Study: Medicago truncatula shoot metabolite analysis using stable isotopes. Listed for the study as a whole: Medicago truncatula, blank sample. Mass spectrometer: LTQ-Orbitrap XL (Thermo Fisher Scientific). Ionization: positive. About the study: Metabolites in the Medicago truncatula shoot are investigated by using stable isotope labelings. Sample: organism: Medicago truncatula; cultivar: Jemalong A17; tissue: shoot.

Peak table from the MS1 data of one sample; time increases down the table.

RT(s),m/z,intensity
859,305.087,1.1e5
864,279.091,5.8e5
866,181.073,2.0e5
866,185.544,1.5e5
866,273.097,1.5e5
866,111.044,1.5e5
866,361.140,1.5e5
866,336.165,1.4e5
866,255.086,1.2e5
866,317.182,1.0e5
868,458.189,2.0e5
868,456.185,1.1e5
872,307.081,1.7e5
872,309.085,1.2e5
872,269.125,1.2e5
879,590.221,1.4e5
881,102.034,3.4e5
881,246.145,9.3e4
882,133.061,5.9e5
882,319.137,4.8e5
882,125.986,3.5e5
882,289.092,2.2e5
882,313.090,1.7e5
884,167.083,3.4e5
884,416.213,3.4e5
884,456.187,2.4e5
884,311.074,2.3e5
884,166.072,1.4e5
884,166.102,1.3e5
884,120.078,9.9e4
884,349.093,9.8e4
886,331.165,6.3e5
886,149.060,5.5e5
886,534.192,2.8e5
886,103.054,2.6e5
886,131.049,2.4e5
886,421.168,2.3e5
886,250.039,2.2e5
886,492.190,2.1e5
886,556.364,1.9e5
886,462.234,1.6e5
886,410.193,1.4e5
886,369.112,1.4e5
886,166.335,9.9e4
886,107.049,9.4e4
886,200.230,9.4e4
886,432.223,9.3e4
888,323.088,5.7e5
888,488.167,4.1e5
888,166.094,3.9e5
888,166.092,3.7e5
888,166.078,3.6e5
888,166.093,2.5e5
888,166.057,1.5e5
888,485.213,1.5e5
888,166.101,1.1e5
888,454.171,1.1e5
888,166.059,1.1e5
888,166.105,1.0e5
888,166.051,9.3e4
890,166.076,2.6e5
890,547.250,2.4e5
890,166.097,2.4e5
890,526.242,2.2e5
890,404.153,1.6e5
890,524.238,1.4e5
890,345.070,1.1e5
890,498.129,1.1e5
891,382.171,3.4e5
891,203.139,1.4e5
891,379.055,1.2e5
891,249.127,1.2e5
893,359.159,6.3e5
893,231.050,4.1e5
893,187.542,3.9e5
893,277.092,3.6e5
893,127.039,2.4e5
893,357.155,1.7e5
893,611.180,1.6e5
893,295.129,1.5e5
893,340.160,1.4e5
893,314.076,1.2e5
893,176.034,1.2e5
893,383.145,1.2e5
893,606.225,1.0e5
893,333.050,1.0e5
896,206.105,3.8e5
896,204.100,3.5e5
898,233.150,5.9e5
898,234.147,2.0e5
900,208.109,5.1e5
900,402.211,2.1e5
900,325.092,1.9e5
900,327.096,1.5e5
900,228.087,1.2e5
900,226.082,1.2e5
900,232.980,1.1e5
902,219.134,4.9e5
902,133.061,4.8e5
902,509.188,4.4e5
902,202.096,3.4e5
902,195.123,2.2e5
902,221.138,1.8e5
902,240.181,1.7e5
902,217.105,1.1e5
904,237.087,1.5e5
904,239.091,9.9e4
906,344.138,3.1e5
906,349.093,2.7e5
908,384.115,4.4e5
908,246.145,2.6e5
908,128.059,1.1e5
910,320.109,3.7e5
910,365.146,1.7e5
912,133.061,5.0e5
912,383.145,3.6e5
912,357.155,2.8e5
912,381.141,2.1e5
912,408.129,1.1e5
912,341.148,1.1e5
914,342.176,2.1e5
914,261.145,1.0e5
916,227.103,3.5e5
916,312.166,1.7e5
917,392.101,6.0e5
917,260.161,2.4e5
917,319.137,1.3e5
917,223.108,1.0e5
917,237.124,1.0e5
919,461.211,5.3e5
919,321.141,4.2e5
919,339.154,2.9e5
919,341.158,2.2e5
919,344.109,2.2e5
919,316.185,2.0e5
919,160.074,2.0e5
919,265.176,2.0e5
919,150.049,1.9e5
919,346.113,1.7e5
919,162.078,1.5e5
919,344.217,1.5e5
919,337.149,1.3e5
919,159.055,1.3e5
919,342.105,1.2e5
919,299.159,1.1e5
919,158.070,1.0e5
919,201.054,9.5e4
921,301.056,2.0e5
921,336.093,1.7e5
921,307.093,1.3e5
921,462.157,1.0e5
921,341.048,1.0e5
922,309.097,3.7e5
922,221.092,3.7e5
922,432.187,1.5e5
924,356.155,9.5e4
928,171.149,4.6e5
928,471.111,1.6e5
928,298.150,1.4e5
928,138.055,1.1e5
928,275.124,1.1e5
928,125.107,9.9e4
929,167.013,3.8e5
931,203.139,5.2e5
931,233.150,5.2e5
931,189.123,2.8e5
931,191.128,9.3e4
934,220.082,4.8e5
934,326.145,1.3e5
936,746.236,1.9e5
938,179.070,5.5e5
938,492.233,4.7e5
938,163.060,4.5e5
938,254.160,4.5e5
938,321.086,3.9e5
938,158.557,3.9e5
938,167.562,3.6e5
938,237.133,3.2e5
938,495.242,3.2e5
938,557.212,3.1e5
938,318.155,2.8e5
938,289.126,2.5e5
938,219.123,2.5e5
938,375.172,2.2e5
938,139.531,2.2e5
938,145.050,1.9e5
938,257.109,1.8e5
938,130.526,1.7e5
938,267.144,1.7e5
938,574.202,1.6e5
938,526.171,1.6e5
938,338.076,1.1e5
938,497.218,1.0e5
938,284.171,1.0e5
938,219.018,1.0e5
938,282.191,9.9e4
942,356.155,1.5e5
946,135.102,2.6e5
946,232.132,2.2e5
946,243.183,1.5e5
